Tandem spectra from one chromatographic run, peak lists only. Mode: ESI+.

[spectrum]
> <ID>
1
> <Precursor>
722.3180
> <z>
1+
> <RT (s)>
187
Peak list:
429.226 (I=100); 428.223 (I=79); 393.176 (I=7); 332.171 (I=14); 331.168 (I=22); 329.176 (I=7);
323.178 (I=8); 227.126 (I=7); 226.123 (I=14); 216.102 (I=7)

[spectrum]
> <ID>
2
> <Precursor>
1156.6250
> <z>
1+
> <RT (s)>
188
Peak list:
829.427 (I=6); 604.298 (I=27); 553.335 (I=100); 489.235 (I=9); 343.198 (I=5); 244.130 (I=98);
227.103 (I=9); 211.145 (I=10); 183.150 (I=8); 147.077 (I=10)

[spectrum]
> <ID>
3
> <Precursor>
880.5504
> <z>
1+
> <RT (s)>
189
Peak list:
553.335 (I=80); 343.198 (I=5); 310.214 (I=4); 244.130 (I=100); 227.103 (I=4); 211.144 (I=10);
183.149 (I=9); 147.076 (I=11); 130.050 (I=3)

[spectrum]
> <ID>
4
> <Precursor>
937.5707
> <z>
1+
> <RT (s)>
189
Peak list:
610.355 (I=2); 553.333 (I=93); 343.198 (I=5); 310.213 (I=4); 244.129 (I=100); 227.103 (I=4);
211.144 (I=10); 183.149 (I=8); 147.076 (I=10); 130.050 (I=3)

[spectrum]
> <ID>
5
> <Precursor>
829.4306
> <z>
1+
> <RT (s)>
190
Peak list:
497.279 (I=46); 496.276 (I=28); 469.285 (I=31); 398.212 (I=38); 397.209 (I=41); 384.196 (I=31);
383.193 (I=35); 285.127 (I=47); 284.124 (I=100); 155.081 (I=23)

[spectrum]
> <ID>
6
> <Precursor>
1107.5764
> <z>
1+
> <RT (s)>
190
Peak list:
555.339 (I=20); 554.337 (I=30); 553.334 (I=72); 343.197 (I=5); 246.134 (I=4); 245.133 (I=18);
244.129 (I=100); 211.144 (I=10); 183.149 (I=9); 147.076 (I=11)

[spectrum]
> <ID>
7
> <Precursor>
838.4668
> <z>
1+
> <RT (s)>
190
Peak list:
838.464 (I=28); 820.454 (I=17); 599.319 (I=12); 500.272 (I=100); 339.203 (I=13); 322.177 (I=13);
296.161 (I=14); 278.151 (I=16); 213.124 (I=13); 208.108 (I=14)

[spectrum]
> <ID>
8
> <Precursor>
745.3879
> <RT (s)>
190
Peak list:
575.295 (I=31); 315.172 (I=100); 298.146 (I=10); 261.128 (I=8); 244.170 (I=15); 233.133 (I=16);
226.123 (I=31); 218.118 (I=7); 217.138 (I=11); 200.107 (I=8)

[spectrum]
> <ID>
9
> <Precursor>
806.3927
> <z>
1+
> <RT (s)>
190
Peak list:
788.364 (I=3); 504.246 (I=31); 261.124 (I=5); 244.164 (I=6); 244.130 (I=100); 239.139 (I=4);
233.129 (I=10); 227.103 (I=4); 185.129 (I=4); 147.076 (I=10)

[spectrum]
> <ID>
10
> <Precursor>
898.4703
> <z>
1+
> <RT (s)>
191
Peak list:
898.469 (I=41); 880.459 (I=15); 698.387 (I=14); 599.320 (I=13); 560.275 (I=100); 496.277 (I=51);
367.234 (I=15); 322.176 (I=13); 296.161 (I=17); 278.151 (I=19)

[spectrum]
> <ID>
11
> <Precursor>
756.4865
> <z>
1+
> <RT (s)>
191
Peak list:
429.271 (I=10); 328.223 (I=100); 274.140 (I=9); 244.130 (I=15); 229.155 (I=89); 215.139 (I=16);
211.145 (I=12); 197.129 (I=12); 183.150 (I=17); 169.134 (I=11)

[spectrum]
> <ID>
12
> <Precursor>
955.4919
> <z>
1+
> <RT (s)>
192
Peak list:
955.500 (I=7); 431.233 (I=100); 342.185 (I=27); 300.192 (I=28); 244.129 (I=41); 229.100 (I=7);
211.144 (I=12); 203.139 (I=8); 201.105 (I=13); 183.149 (I=15)

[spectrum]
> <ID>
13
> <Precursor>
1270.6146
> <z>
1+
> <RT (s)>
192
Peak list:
747.356 (I=100); 746.353 (I=63); 683.358 (I=33); 682.355 (I=23); 259.075 (I=6); 245.169 (I=7);
244.166 (I=33); 226.155 (I=8); 218.137 (I=6); 217.134 (I=21)

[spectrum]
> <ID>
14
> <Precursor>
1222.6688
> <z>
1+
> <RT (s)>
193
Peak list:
698.409 (I=68); 528.304 (I=100); 482.298 (I=78); 383.231 (I=19); 318.167 (I=41); 312.193 (I=93);
294.182 (I=23); 217.119 (I=63); 211.145 (I=35); 183.150 (I=47)

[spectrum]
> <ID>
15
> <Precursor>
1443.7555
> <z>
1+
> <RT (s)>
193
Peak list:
746.355 (I=100); 682.357 (I=33); 488.288 (I=4); 475.202 (I=3); 259.075 (I=4); 244.166 (I=24);
226.156 (I=6); 217.134 (I=17); 147.113 (I=2); 129.102 (I=3)

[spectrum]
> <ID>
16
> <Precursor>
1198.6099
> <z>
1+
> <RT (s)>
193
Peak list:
1198.613 (I=7); 674.351 (I=41); 528.300 (I=3); 504.246 (I=41); 407.194 (I=3); 261.124 (I=6);
244.130 (I=100); 233.129 (I=10); 227.103 (I=4); 147.076 (I=8)

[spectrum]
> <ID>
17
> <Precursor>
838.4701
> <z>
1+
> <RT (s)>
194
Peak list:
821.458 (I=29); 699.390 (I=16); 600.323 (I=15); 501.275 (I=100); 500.272 (I=69); 339.203 (I=14);
322.178 (I=12); 296.161 (I=16); 278.150 (I=17); 208.108 (I=19)

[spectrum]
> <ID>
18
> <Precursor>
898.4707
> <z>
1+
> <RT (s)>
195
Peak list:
898.470 (I=42); 880.460 (I=15); 698.388 (I=15); 599.320 (I=14); 560.276 (I=100); 496.277 (I=49);
395.230 (I=13); 367.235 (I=13); 296.161 (I=17); 278.151 (I=17)

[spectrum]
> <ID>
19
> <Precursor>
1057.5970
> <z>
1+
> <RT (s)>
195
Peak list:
698.406 (I=56); 528.302 (I=100); 482.297 (I=75); 383.229 (I=20); 318.166 (I=39); 312.192 (I=92);
294.182 (I=22); 217.118 (I=57); 211.144 (I=38); 183.149 (I=48)

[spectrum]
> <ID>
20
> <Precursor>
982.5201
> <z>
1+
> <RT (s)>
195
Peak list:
982.519 (I=100); 652.329 (I=16); 553.262 (I=23); 535.251 (I=43); 440.178 (I=34); 422.168 (I=69);
331.197 (I=18); 203.102 (I=15); 167.081 (I=23); 129.102 (I=20)

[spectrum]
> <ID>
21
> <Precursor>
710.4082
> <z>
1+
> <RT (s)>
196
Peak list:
710.407 (I=9); 500.270 (I=100); 403.219 (I=13); 395.229 (I=10); 296.161 (I=10); 280.166 (I=6);
211.144 (I=8); 199.108 (I=8); 183.149 (I=11); 173.128 (I=7)

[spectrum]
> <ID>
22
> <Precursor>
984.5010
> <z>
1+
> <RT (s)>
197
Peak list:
984.502 (I=33); 771.386 (I=93); 709.386 (I=17); 625.318 (I=20); 610.319 (I=15); 496.276 (I=26);
397.209 (I=59); 369.213 (I=30); 284.124 (I=100); 155.081 (I=21)

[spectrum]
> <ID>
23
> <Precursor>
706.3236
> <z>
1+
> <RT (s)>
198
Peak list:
428.226 (I=100); 428.154 (I=7); 331.170 (I=22); 323.180 (I=5); 279.124 (I=4); 251.128 (I=9);
234.115 (I=4); 226.125 (I=13); 217.087 (I=5); 216.104 (I=6)

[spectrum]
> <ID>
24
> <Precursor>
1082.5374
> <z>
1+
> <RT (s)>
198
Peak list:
628.329 (I=18); 415.220 (I=100); 397.209 (I=4); 318.166 (I=3); 302.135 (I=3); 284.125 (I=27);
256.129 (I=3); 243.134 (I=9); 186.124 (I=6); 155.081 (I=9)

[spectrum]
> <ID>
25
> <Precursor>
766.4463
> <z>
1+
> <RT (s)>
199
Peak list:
554.292 (I=25); 358.172 (I=100); 341.145 (I=13); 310.213 (I=8); 226.119 (I=37); 213.160 (I=7);
198.124 (I=6); 197.129 (I=7); 185.165 (I=7); 169.134 (I=15)

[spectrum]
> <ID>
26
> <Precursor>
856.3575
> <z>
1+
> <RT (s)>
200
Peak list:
643.356 (I=44); 437.208 (I=100); 398.216 (I=20); 397.213 (I=29); 314.153 (I=17); 285.130 (I=25);
284.127 (I=58); 253.121 (I=17); 185.094 (I=19); 120.082 (I=20)

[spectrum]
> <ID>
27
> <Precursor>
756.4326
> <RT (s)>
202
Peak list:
360.196 (I=100); 342.186 (I=2); 245.130 (I=3); 229.155 (I=89); 229.101 (I=9); 217.134 (I=4);
201.106 (I=11); 181.098 (I=4); 104.053 (I=7); 86.096 (I=2)

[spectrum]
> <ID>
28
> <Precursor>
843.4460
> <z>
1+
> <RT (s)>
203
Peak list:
843.444 (I=82); 595.345 (I=20); 496.276 (I=55); 468.281 (I=34); 397.209 (I=54); 383.193 (I=47);
369.213 (I=25); 284.124 (I=100); 169.133 (I=21); 155.081 (I=22)

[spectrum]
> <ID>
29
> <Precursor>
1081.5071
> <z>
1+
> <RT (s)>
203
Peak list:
722.316 (I=35); 617.274 (I=3); 428.214 (I=100); 392.165 (I=6); 331.161 (I=16); 328.166 (I=4);
323.171 (I=7); 295.111 (I=4); 267.116 (I=4); 226.119 (I=8)

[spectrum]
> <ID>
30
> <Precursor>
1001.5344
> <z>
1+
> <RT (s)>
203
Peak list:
642.346 (I=25); 525.267 (I=11); 472.241 (I=100); 455.215 (I=9); 357.177 (I=6); 355.162 (I=22);
229.155 (I=7); 226.119 (I=49); 198.124 (I=8); 115.087 (I=8)

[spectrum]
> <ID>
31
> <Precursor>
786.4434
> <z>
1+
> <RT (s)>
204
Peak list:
360.195 (I=100); 245.129 (I=5); 229.155 (I=88); 229.101 (I=7); 217.134 (I=5); 201.106 (I=11);
195.113 (I=7); 181.097 (I=5); 104.053 (I=6); 86.096 (I=3)

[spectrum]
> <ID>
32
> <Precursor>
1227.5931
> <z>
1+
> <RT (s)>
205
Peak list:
850.393 (I=44); 670.341 (I=100); 635.304 (I=71); 522.220 (I=71); 437.241 (I=27); 360.196 (I=72);
324.156 (I=92); 296.162 (I=26); 229.155 (I=75); 227.103 (I=27)

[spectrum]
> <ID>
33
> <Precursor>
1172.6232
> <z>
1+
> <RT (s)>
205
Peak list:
813.434 (I=26); 597.324 (I=52); 528.303 (I=100); 318.166 (I=30); 312.192 (I=89); 294.182 (I=18);
217.119 (I=43); 215.139 (I=10); 211.144 (I=30); 183.149 (I=40)

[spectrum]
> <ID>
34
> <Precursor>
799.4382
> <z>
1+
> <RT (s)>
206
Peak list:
799.430 (I=6); 587.285 (I=22); 391.165 (I=100); 327.167 (I=7); 294.113 (I=6); 277.086 (I=7);
276.102 (I=7); 226.119 (I=30); 197.129 (I=6); 169.134 (I=12)

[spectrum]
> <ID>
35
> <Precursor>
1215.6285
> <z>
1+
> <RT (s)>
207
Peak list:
856.438 (I=54); 709.386 (I=12); 643.329 (I=100); 610.319 (I=14); 496.276 (I=21); 468.281 (I=7);
397.209 (I=43); 369.213 (I=22); 284.125 (I=65); 155.081 (I=11)

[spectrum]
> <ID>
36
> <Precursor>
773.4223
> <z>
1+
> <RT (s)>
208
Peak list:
773.415 (I=12); 603.280 (I=21); 504.246 (I=32); 359.157 (I=50); 244.130 (I=100); 233.129 (I=13);
227.103 (I=24); 217.134 (I=13); 199.108 (I=12); 147.076 (I=12)

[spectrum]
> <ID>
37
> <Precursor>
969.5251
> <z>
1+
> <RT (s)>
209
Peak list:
969.520 (I=38); 757.374 (I=34); 561.253 (I=100); 543.241 (I=10); 456.210 (I=14); 327.167 (I=16);
244.129 (I=19); 226.119 (I=45); 198.124 (I=10); 169.133 (I=18)

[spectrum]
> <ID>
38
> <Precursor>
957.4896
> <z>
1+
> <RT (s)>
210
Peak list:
957.485 (I=12); 744.374 (I=66); 709.386 (I=12); 625.318 (I=14); 610.318 (I=14); 496.276 (I=23);
397.209 (I=58); 369.213 (I=29); 284.125 (I=100); 155.081 (I=22)

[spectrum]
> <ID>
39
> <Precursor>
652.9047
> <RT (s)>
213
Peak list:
440.250 (I=8); 310.213 (I=10); 245.132 (I=10); 244.129 (I=100); 227.103 (I=4); 213.160 (I=8);
197.128 (I=9); 185.165 (I=8); 169.133 (I=20); 147.076 (I=14)

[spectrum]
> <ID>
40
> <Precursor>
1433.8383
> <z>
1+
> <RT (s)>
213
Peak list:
782.439 (I=30); 652.402 (I=7); 555.313 (I=100); 458.261 (I=7); 440.251 (I=9); 409.246 (I=5);
308.197 (I=9); 248.124 (I=6); 244.129 (I=25); 200.139 (I=5)

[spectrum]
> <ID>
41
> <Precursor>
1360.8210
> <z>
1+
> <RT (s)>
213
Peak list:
709.425 (I=47); 652.404 (I=17); 497.272 (I=36); 440.252 (I=19); 409.282 (I=13); 310.213 (I=15);
301.151 (I=100); 244.129 (I=78); 226.119 (I=20); 169.133 (I=21)

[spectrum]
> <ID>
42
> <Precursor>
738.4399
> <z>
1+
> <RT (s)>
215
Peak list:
342.248 (I=87); 342.196 (I=6); 342.174 (I=3); 229.189 (I=3); 229.160 (I=100); 229.132 (I=9);
229.119 (I=4); 211.149 (I=10); 183.154 (I=11); 86.098 (I=6)

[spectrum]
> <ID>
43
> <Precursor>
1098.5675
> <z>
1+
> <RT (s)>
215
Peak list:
1098.572 (I=28); 865.467 (I=22); 757.374 (I=20); 752.383 (I=8); 670.342 (I=100); 437.241 (I=15);
409.247 (I=8); 324.156 (I=29); 227.103 (I=18); 185.165 (I=9)

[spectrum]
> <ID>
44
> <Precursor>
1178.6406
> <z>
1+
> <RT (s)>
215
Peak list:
783.444 (I=34); 782.441 (I=18); 556.318 (I=86); 555.315 (I=100); 458.261 (I=8); 440.252 (I=7);
308.198 (I=13); 248.124 (I=10); 244.130 (I=21); 200.139 (I=9)

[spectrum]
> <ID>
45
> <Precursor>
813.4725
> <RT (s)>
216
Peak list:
813.468 (I=17); 528.304 (I=15); 359.193 (I=100); 356.219 (I=15); 312.193 (I=14); 262.140 (I=24);
243.135 (I=37); 217.119 (I=10); 215.139 (I=15); 183.149 (I=11)

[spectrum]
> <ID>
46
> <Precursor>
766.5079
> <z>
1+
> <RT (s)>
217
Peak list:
522.234 (I=9); 425.277 (I=8); 359.171 (I=18); 342.239 (I=88); 245.114 (I=8); 244.130 (I=6);
229.155 (I=100); 212.103 (I=24); 211.144 (I=12); 183.150 (I=12)

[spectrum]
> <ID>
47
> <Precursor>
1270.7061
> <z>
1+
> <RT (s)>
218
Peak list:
783.442 (I=30); 782.439 (I=21); 556.317 (I=73); 555.314 (I=100); 489.271 (I=17); 308.198 (I=11);
248.124 (I=9); 211.144 (I=8); 200.140 (I=8); 183.149 (I=8)

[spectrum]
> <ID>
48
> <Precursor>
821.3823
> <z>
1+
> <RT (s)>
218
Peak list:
821.382 (I=13); 527.282 (I=100); 430.230 (I=11); 428.215 (I=14); 410.205 (I=5); 392.166 (I=6);
328.166 (I=7); 323.172 (I=11); 267.116 (I=6); 226.119 (I=15)

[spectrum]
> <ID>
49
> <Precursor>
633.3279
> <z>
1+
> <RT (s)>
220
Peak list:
431.232 (I=11); 316.133 (I=7); 300.192 (I=100); 211.144 (I=38); 203.139 (I=13); 195.088 (I=7);
185.092 (I=14); 183.149 (I=61); 104.053 (I=14); 86.096 (I=10)

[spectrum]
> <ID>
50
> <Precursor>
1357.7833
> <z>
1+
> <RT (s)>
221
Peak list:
782.438 (I=19); 576.350 (I=100); 555.314 (I=54); 461.287 (I=15); 326.208 (I=35); 251.150 (I=48);
223.156 (I=33); 211.144 (I=34); 183.149 (I=32); 178.134 (I=5)

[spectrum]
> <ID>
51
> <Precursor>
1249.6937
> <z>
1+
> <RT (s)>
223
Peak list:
674.351 (I=48); 576.351 (I=100); 527.282 (I=15); 461.287 (I=15); 326.208 (I=35); 251.151 (I=49);
223.156 (I=35); 217.134 (I=8); 211.144 (I=34); 183.149 (I=31)

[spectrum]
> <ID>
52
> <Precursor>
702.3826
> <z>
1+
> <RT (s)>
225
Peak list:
504.255 (I=14); 343.205 (I=96); 326.178 (I=14); 244.134 (I=100); 233.133 (I=20); 226.123 (I=52);
197.132 (I=14); 169.137 (I=18); 147.079 (I=16); 136.078 (I=17)

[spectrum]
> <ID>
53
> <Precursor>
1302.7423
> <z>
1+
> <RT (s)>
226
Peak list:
668.396 (I=7); 576.350 (I=100); 514.287 (I=6); 461.287 (I=15); 326.208 (I=33); 251.150 (I=44);
223.156 (I=29); 211.144 (I=31); 183.149 (I=29); 116.071 (I=7)

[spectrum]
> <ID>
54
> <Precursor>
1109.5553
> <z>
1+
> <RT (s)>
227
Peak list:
635.339 (I=21); 617.329 (I=17); 555.340 (I=4); 427.256 (I=14); 419.230 (I=7); 391.235 (I=6);
314.171 (I=100); 296.161 (I=9); 229.155 (I=14); 217.119 (I=26)

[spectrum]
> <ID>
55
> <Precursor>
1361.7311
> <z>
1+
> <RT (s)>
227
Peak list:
728.399 (I=30); 727.397 (I=27); 515.290 (I=58); 514.287 (I=100); 398.213 (I=13); 397.209 (I=32);
369.214 (I=18); 285.128 (I=16); 284.125 (I=66); 155.082 (I=15)

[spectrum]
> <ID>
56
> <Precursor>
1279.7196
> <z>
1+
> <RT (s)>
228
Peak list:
727.397 (I=19); 553.334 (I=100); 514.286 (I=58); 440.250 (I=12); 397.209 (I=17); 369.213 (I=9);
325.187 (I=14); 284.125 (I=30); 229.155 (I=33); 212.103 (I=13)

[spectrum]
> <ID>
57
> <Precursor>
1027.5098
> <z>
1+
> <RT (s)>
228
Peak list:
553.335 (I=100); 440.252 (I=12); 343.199 (I=7); 325.188 (I=15); 230.114 (I=99); 229.155 (I=77);
213.087 (I=7); 212.103 (I=15); 211.144 (I=6); 183.149 (I=6)

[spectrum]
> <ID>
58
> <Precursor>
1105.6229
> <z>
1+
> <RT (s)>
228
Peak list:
554.338 (I=99); 553.334 (I=100); 440.251 (I=15); 343.198 (I=10); 325.187 (I=20); 230.158 (I=14);
229.155 (I=54); 212.103 (I=23); 211.144 (I=9); 183.149 (I=10)

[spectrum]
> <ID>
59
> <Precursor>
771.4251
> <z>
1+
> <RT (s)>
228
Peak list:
455.285 (I=11); 416.214 (I=6); 356.218 (I=28); 317.145 (I=100); 300.119 (I=13); 243.134 (I=59);
220.093 (I=7); 215.139 (I=23); 212.103 (I=23); 86.096 (I=13)

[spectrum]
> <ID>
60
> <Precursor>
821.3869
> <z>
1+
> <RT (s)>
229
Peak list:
821.384 (I=7); 527.281 (I=100); 430.230 (I=12); 428.215 (I=14); 410.204 (I=6); 392.166 (I=6);
328.166 (I=7); 323.172 (I=12); 267.117 (I=6); 226.119 (I=15)

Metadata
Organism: Escherichia coli
Mass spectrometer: Orbitrap ID-X
Method: Orbitrap ID-X LC-MS/MS
Extract: XAD resin
Medium: LB
Project: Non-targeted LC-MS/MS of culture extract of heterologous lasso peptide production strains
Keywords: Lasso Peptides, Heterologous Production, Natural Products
